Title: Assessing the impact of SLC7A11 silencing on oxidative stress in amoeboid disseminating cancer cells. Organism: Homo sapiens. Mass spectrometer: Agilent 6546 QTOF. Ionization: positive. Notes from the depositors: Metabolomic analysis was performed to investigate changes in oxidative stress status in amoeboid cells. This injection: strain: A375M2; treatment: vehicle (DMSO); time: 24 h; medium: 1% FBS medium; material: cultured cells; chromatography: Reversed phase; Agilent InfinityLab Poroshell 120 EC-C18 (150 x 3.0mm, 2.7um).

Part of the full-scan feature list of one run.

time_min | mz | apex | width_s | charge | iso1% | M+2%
16.93 | 385.161 | 5.1e3 | 9 | - | - | -
16.94 | 374.323 | 1.8e4 | 6 | 1 | 30 | -
16.94 | 516.281 | 6.1e3 | 19 | - | - | -
16.94 | 531.382 | 5.5e3 | 41 | - | - | -
16.94 | 511.246 | 5.5e3 | 13 | 1 | 38 | -
16.96 | 340.354 | 2.1e4 | 6 | 1 | 27 | -
16.98 | 453.185 | 2.8e4 | 6 | 1 | 30 | 9
16.98 | 469.158 | 7.3e3 | 8 | - | - | -
16.98 | 519.171 | 6.5e3 | 7 | - | - | -
16.99 | 515.352 | 3.0e4 | 10 | 1 | 40 | -
16.99 | 365.311 | 1.8e4 | 6 | 1 | 26 | -
16.99 | 277.175 | 1.2e4 | 7 | - | - | -
16.99 | 493.371 | 9.9e3 | 9 | 1 | 29 | -
16.99 | 316.318 | 9.1e3 | 5 | - | - | -
16.99 | 343.329 | 5.5e3 | 6 | - | - | -
17.01 | 789.242 | 1.5e4 | 8 | 1 | 53 | -
17.01 | 371.323 | 1.1e4 | 7 | 1 | 26 | -
17.01 | 537.205 | 7.3e3 | 6 | 1 | 47 | -
17.01 | 393.305 | 7.3e3 | 8 | 1 | 33 | -
17.01 | 268.261 | 5.7e3 | 8 | - | - | -
17.03 | 449.145 | 1.8e4 | 6 | 1 | 28 | -
17.03 | 372.308 | 7.2e3 | 6 | 1 | 38 | -
17.03 | 371.200 | 5.2e3 | 7 | - | - | -
17.08 | 416.349 | 6.2e3 | 5 | - | - | -
17.09 | 513.262 | 8.9e3 | 11 | 1 | 30 | -
17.09 | 259.280 | 5.4e3 | 4 | - | - | -
17.11 | 258.277 | 1.7e4 | 7 | - | - | -
17.13 | 380.253 | 1.7e4 | 6 | 1 | 22 | -
17.13 | 402.235 | 1.2e4 | 7 | 1 | 27 | -
17.13 | 264.266 | 1.2e4 | 6 | 1 | 27 | -
17.13 | 819.509 | 1.1e4 | 20 | 1 | 57 | 30
17.13 | 555.377 | 1.0e4 | 22 | - | - | -
17.13 | 456.195 | 9.0e3 | 14 | 1 | 33 | -
17.14 | 1051.792 | 1.6e4 | 52 | - | - | -
17.14 | 943.654 | 9.8e3 | 25 | 1 | 72 | 30
17.14 | 431.237 | 8.7e3 | 24 | 1 | 39 | -
17.14 | 487.356 | 6.4e3 | 42 | - | - | -
17.14 | 514.143 | 5.3e3 | 8 | - | - | -
17.16 | 319.055 | 1.6e4 | 9 | 1 | 19 | 18
17.16 | 570.362 | 7.2e3 | 63 | - | - | -
17.16 | 1053.796 | 5.7e3 | 6 | - | - | -
17.16 | 819.525 | 5.2e3 | 6 | - | - | -
17.19 | 507.195 | 1.1e4 | 8 | 1 | 34 | -
17.23 | 342.370 | 3.1e4 | 6 | 1 | 34 | -
17.23 | 256.297 | 1.0e4 | 6 | - | - | -
17.24 | 460.265 | 1.9e4 | 7 | 1 | 36 | -
17.24 | 967.582 | 1.4e4 | 8 | 1 | 63 | 27
17.24 | 432.234 | 7.2e3 | 6 | - | - | -
17.26 | 119.084 | 2.0e4 | 7 | 1 | 12 | -
17.26 | 281.136 | 9.1e3 | 7 | - | - | -
17.26 | 135.079 | 8.7e3 | 6 | - | - | -
17.26 | 499.159 | 6.7e3 | 7 | - | - | -
17.26 | 107.085 | 5.2e3 | 6 | - | - | -
17.28 | 293.292 | 6.8e3 | 5 | - | - | -
17.28 | 305.170 | 6.0e3 | 11 | - | - | -
17.28 | 475.276 | 5.2e3 | 7 | - | - | -
17.31 | 443.330 | 6.3e3 | 59 | - | - | -
17.33 | 359.143 | 1.1e4 | 6 | 1 | 26 | -
17.33 | 391.325 | 8.8e3 | 6 | 1 | 41 | -
17.33 | 399.304 | 5.4e3 | 53 | - | - | -
17.34 | 340.354 | 3.3e4 | 6 | 1 | 26 | -
17.34 | 617.243 | 1.4e4 | 10 | 1 | 47 | -
17.34 | 327.175 | 6.2e3 | 7 | - | - | -
17.34 | 439.226 | 5.4e3 | 7 | - | - | -
17.36 | 329.133 | 1.4e4 | 6 | - | - | -
17.36 | 475.320 | 9.9e3 | 27 | 1 | 33 | -
17.36 | 585.322 | 5.3e3 | 19 | 1 | 46 | -
17.38 | 555.387 | 1.1e4 | 12 | - | - | -
17.39 | 395.164 | 2.9e4 | 12 | 1 | 23 | -
17.39 | 409.339 | 1.6e4 | 6 | 1 | 41 | -
17.39 | 256.261 | 1.0e4 | 40 | - | - | -
17.39 | 251.124 | 5.6e3 | 9 | - | - | -
17.39 | 410.372 | 5.5e3 | 7 | - | - | -
17.41 | 113.058 | 6.4e3 | 13 | - | - | -
17.41 | 431.245 | 6.3e3 | 10 | - | - | -
17.43 | 554.368 | 2.6e4 | 9 | - | - | -
17.43 | 135.079 | 1.3e4 | 6 | - | - | -
17.43 | 433.339 | 1.2e4 | 6 | 1 | 43 | -
17.43 | 393.149 | 1.1e4 | 6 | 1 | 24 | -
17.44 | 339.118 | 3.2e4 | 6 | 1 | 17 | -
17.44 | 241.141 | 1.7e4 | 7 | - | - | -
17.44 | 331.165 | 1.6e4 | 7 | 1 | 27 | -
17.44 | 107.084 | 1.4e4 | 6 | - | - | -
17.44 | 269.136 | 1.2e4 | 7 | - | - | -
17.44 | 339.151 | 1.1e4 | 7 | 1 | 18 | -
17.44 | 209.115 | 9.3e3 | 7 | - | - | -
17.44 | 181.121 | 8.9e3 | 7 | - | - | -
17.44 | 367.163 | 5.7e3 | 7 | - | - | -
17.44 | 345.182 | 5.6e3 | 6 | - | - | -
17.46 | 104.106 | 2.5e4 | 34 | - | - | -
17.46 | 163.074 | 9.7e3 | 7 | - | - | -
17.46 | 371.273 | 5.2e3 | 11 | - | - | -
17.48 | 325.318 | 6.8e3 | 7 | - | - | -
17.48 | 329.227 | 5.6e3 | 12 | - | - | -
17.48 | 415.298 | 5.3e3 | 26 | - | - | -
17.49 | 482.356 | 1.7e4 | 28 | 1 | 39 | 11
17.49 | 504.338 | 1.5e4 | 29 | - | - | -
17.49 | 490.286 | 1.3e4 | 9 | 1 | 38 | -
17.49 | 547.342 | 5.2e3 | 17 | - | - | -
17.49 | 118.085 | 5.1e3 | 24 | - | - | -
17.51 | 468.304 | 1.4e4 | 8 | 1 | 31 | -
17.51 | 429.185 | 6.7e3 | 40 | - | - | -
17.51 | 321.141 | 5.3e3 | 7 | - | - | -
17.53 | 321.128 | 3.2e4 | 7 | 1 | 17 | -
17.53 | 409.180 | 2.5e4 | 11 | 1 | 22 | -
17.53 | 417.140 | 1.8e4 | 6 | 1 | 32 | -
17.53 | 351.174 | 6.8e3 | 9 | - | - | -
17.54 | 555.394 | 8.5e3 | 12 | - | - | -
17.54 | 493.243 | 6.8e3 | 6 | 2 | 64 | -
17.56 | 305.281 | 1.1e4 | 46 | 1 | 27 | -
17.56 | 963.497 | 1.1e4 | 7 | 1 | 60 | 29
17.56 | 194.116 | 7.9e3 | 8 | - | - | -
17.56 | 335.216 | 7.0e3 | 18 | - | - | -
17.56 | 739.440 | 5.9e3 | 6 | - | - | -
17.58 | 317.103 | 7.9e3 | 67 | 1 | 21 | -
17.58 | 1068.785 | 5.6e3 | 21 | - | - | -
17.58 | 471.230 | 5.5e3 | 7 | - | - | -
17.59 | 927.722 | 5.6e3 | 7 | - | - | -
17.61 | 307.073 | 9.0e3 | 7 | 1 | 26 | -
17.61 | 343.149 | 8.1e3 | 8 | 1 | 28 | -
17.61 | 695.413 | 6.6e3 | 6 | - | - | -
17.63 | 437.190 | 3.1e4 | 7 | 1 | 26 | 9
17.63 | 827.463 | 1.0e4 | 7 | 1 | 57 | 22
17.63 | 449.146 | 8.4e3 | 7 | 1 | 27 | -
17.63 | 427.169 | 7.5e3 | 18 | - | - | -
17.63 | 697.348 | 6.0e3 | 5 | - | - | -
17.64 | 789.419 | 1.8e4 | 6 | 1 | 49 | 18
17.64 | 318.313 | 1.5e4 | 6 | - | - | -
17.64 | 647.387 | 1.5e4 | 10 | 1 | 46 | 16
17.64 | 235.131 | 8.4e3 | 9 | - | - | -
17.64 | 651.387 | 8.0e3 | 7 | 1 | 43 | -
17.64 | 771.515 | 7.9e3 | 8 | 1 | 46 | -
17.66 | 913.548 | 8.5e3 | 5 | 1 | 56 | -
17.66 | 377.164 | 5.8e3 | 6 | - | - | -
17.66 | 105.953 | 5.3e3 | 29 | - | - | -
17.68 | 281.292 | 1.2e4 | 6 | 1 | 19 | -
17.69 | 607.361 | 7.0e3 | 6 | - | - | -
17.69 | 371.142 | 7.0e3 | 13 | 1 | 32 | -
17.69 | 379.163 | 5.5e3 | 6 | - | - | -
17.73 | 451.190 | 1.5e4 | 6 | 1 | 25 | -
17.73 | 299.099 | 1.0e4 | 6 | 1 | 27 | -
17.73 | 585.318 | 6.0e3 | 8 | - | - | -
17.73 | 307.223 | 5.7e3 | 7 | - | - | -
17.74 | 249.107 | 1.2e4 | 7 | - | - | -
17.74 | 563.337 | 8.2e3 | 8 | 1 | 27 | -
17.74 | 505.332 | 7.2e3 | 9 | - | - | -
17.76 | 342.370 | 1.1e4 | 6 | 1 | 38 | -
17.76 | 423.195 | 9.8e3 | 6 | - | - | -
17.76 | 1067.782 | 7.9e3 | 31 | - | - | -
17.76 | 307.221 | 5.4e3 | 13 | - | - | -
17.78 | 539.205 | 2.0e4 | 6 | 1 | 27 | -
17.78 | 315.154 | 1.2e4 | 7 | 1 | 20 | -
17.78 | 310.233 | 1.1e4 | 7 | - | - | -
17.78 | 461.304 | 6.6e3 | 6 | - | - | -
17.79 | 821.514 | 8.7e3 | 45 | 1 | 47 | -
17.79 | 519.310 | 6.2e3 | 8 | - | - | -
17.81 | 555.366 | 1.6e4 | 32 | - | - | -
17.81 | 417.278 | 7.1e3 | 8 | - | - | -
17.81 | 475.284 | 6.8e3 | 7 | - | - | -
17.81 | 682.350 | 5.7e3 | 6 | - | - | -
17.83 | 407.164 | 1.6e4 | 7 | 1 | 32 | -
17.83 | 415.299 | 6.6e3 | 7 | - | - | -
17.84 | 285.201 | 1.0e4 | 7 | - | - | -
17.84 | 431.258 | 8.1e3 | 11 | - | - | -
17.84 | 373.254 | 7.3e3 | 8 | - | - | -
17.86 | 820.514 | 2.0e4 | 62 | - | - | -
17.86 | 332.328 | 1.1e4 | 5 | 1 | 36 | -
17.86 | 329.227 | 1.1e4 | 5 | - | - | -
17.86 | 1053.807 | 5.4e3 | 8 | - | - | -
17.89 | 555.374 | 1.3e4 | 16 | - | - | -
17.91 | 475.233 | 8.9e3 | 59 | - | - | -
17.91 | 583.268 | 7.3e3 | 7 | 1 | 37 | -
17.94 | 819.511 | 3.3e4 | 62 | - | - | -
17.94 | 437.190 | 2.0e4 | 8 | 1 | 40 | 10
17.94 | 431.237 | 1.8e4 | 65 | - | - | -
17.94 | 507.216 | 8.4e3 | 9 | 1 | 30 | -
17.96 | 337.232 | 1.2e4 | 8 | 1 | 34 | -
17.98 | 963.497 | 2.1e4 | 6 | 1 | 66 | 22
17.98 | 943.655 | 2.0e4 | 108 | 1 | 68 | -
17.98 | 555.391 | 1.2e4 | 15 | - | - | -
17.98 | 103.954 | 9.9e3 | 224 | - | - | -
17.98 | 493.242 | 7.9e3 | 7 | 2 | 72 | -
17.98 | 457.150 | 7.0e3 | 7 | - | - | -
17.98 | 300.287 | 5.4e3 | 10 | - | - | -
18.01 | 539.242 | 1.9e4 | 8 | 1 | 31 | -
18.03 | 381.258 | 1.3e4 | 9 | 1 | 24 | -
18.03 | 385.339 | 9.3e3 | 6 | - | - | -
18.03 | 425.284 | 7.2e3 | 16 | - | - | -
18.03 | 249.181 | 5.3e3 | 7 | - | - | -
18.04 | 525.226 | 3.4e4 | 14 | 1 | 31 | 9
18.04 | 471.230 | 6.7e3 | 6 | 2 | 60 | -
18.04 | 935.445 | 6.3e3 | 6 | 1 | 65 | -
18.06 | 520.247 | 1.0e4 | 6 | 1 | 35 | -
18.06 | 268.297 | 9.1e3 | 5 | - | - | -
18.08 | 469.179 | 6.3e3 | 15 | 1 | 35 | -
18.08 | 415.301 | 5.6e3 | 7 | 1 | 41 | -
18.08 | 448.250 | 5.2e3 | 16 | 1 | 42 | -
18.09 | 548.271 | 2.8e4 | 6 | 1 | 31 | 8
18.09 | 526.288 | 2.2e4 | 6 | 1 | 30 | -
18.09 | 570.252 | 1.3e4 | 7 | 1 | 37 | -
